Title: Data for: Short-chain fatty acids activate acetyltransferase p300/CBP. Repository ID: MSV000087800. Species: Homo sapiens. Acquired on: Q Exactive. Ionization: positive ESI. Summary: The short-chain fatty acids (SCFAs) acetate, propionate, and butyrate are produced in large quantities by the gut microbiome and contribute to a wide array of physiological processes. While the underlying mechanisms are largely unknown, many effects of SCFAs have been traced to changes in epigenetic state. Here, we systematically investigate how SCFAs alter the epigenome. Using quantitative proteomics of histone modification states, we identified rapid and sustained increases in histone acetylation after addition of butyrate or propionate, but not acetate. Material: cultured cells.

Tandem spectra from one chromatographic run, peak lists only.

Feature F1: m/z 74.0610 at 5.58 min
50.8143, 1;
55.0553, 12;
56.0506, 13;
57.0347, 2;
57.0458, 1;
57.0584, 3;
57.0709, 6;
60.8754, 2;
66.8751, 1;
72.0818, 15;
74.0611, 100

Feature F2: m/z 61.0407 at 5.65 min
53.9292, 1;
59.0615, 2;
61.0408, 100

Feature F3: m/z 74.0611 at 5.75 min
53.5150, 2;
53.7273, 2;
55.0554, 12;
56.0508, 13;
56.0585, 2;
57.0344, 2;
57.0585, 4;
57.0710, 11;
66.2450, 2;
72.0819, 15;
74.0611, 100

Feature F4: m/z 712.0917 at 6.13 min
72.0728, 1;
82.9650, 2;
92.0424, 3;
95.9588, 2;
97.0292, 9;
136.0626, 100;
137.0661, 2;
147.9705, 1;
232.0841, 2;
295.9927, 2;
330.0605, 2;
341.0221, 1;
348.0704, 8;
410.0270, 26;
411.0272, 2;
428.0369, 11;
429.0371, 2;
545.2051, 2

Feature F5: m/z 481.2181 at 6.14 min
144.0812, 2;
146.0606, 12;
159.0920, 2;
188.0714, 100;
189.0748, 11;
205.0981, 10

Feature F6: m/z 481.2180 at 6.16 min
144.0809, 2;
146.0607, 11;
159.0918, 2;
188.0715, 100;
189.0749, 17;
190.0764, 1;
205.0982, 8

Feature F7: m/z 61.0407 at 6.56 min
50.9632, 1;
55.8569, 1;
59.0614, 14;
61.0408, 100

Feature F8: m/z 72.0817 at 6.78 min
52.7775, 3;
53.0398, 6;
55.0553, 100;
55.7189, 3;
56.0506, 8;
57.0584, 49;
59.0314, 4;
70.0659, 7;
72.0818, 97

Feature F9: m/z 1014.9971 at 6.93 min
97.0294, 4;
136.0624, 100;
171.2004, 3;
175.1355, 3;
180.8622, 3;
348.0693, 5;
410.0248, 29;
420.7820, 3;
428.0363, 18;
429.0390, 4;
615.2939, 5;
623.0294, 4

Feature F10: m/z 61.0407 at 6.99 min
59.0614, 17;
61.0407, 100

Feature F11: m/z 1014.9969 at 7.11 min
70.9972, 2;
97.0286, 3;
131.0171, 2;
136.0624, 100;
253.7836, 3;
275.2403, 2;
330.0579, 3;
330.2626, 2;
348.0723, 10;
355.1431, 2;
359.1935, 3;
410.0271, 27;
428.0371, 14;
429.0434, 3;
450.9965, 2;
537.8390, 3

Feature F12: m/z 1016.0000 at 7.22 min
97.0293, 4;
136.0625, 100;
137.0662, 3;
192.9828, 2;
252.1177, 2;
330.0572, 3;
348.0709, 11;
349.0716, 2;
410.0258, 23;
428.0368, 14;
524.5388, 3;
943.6475, 3
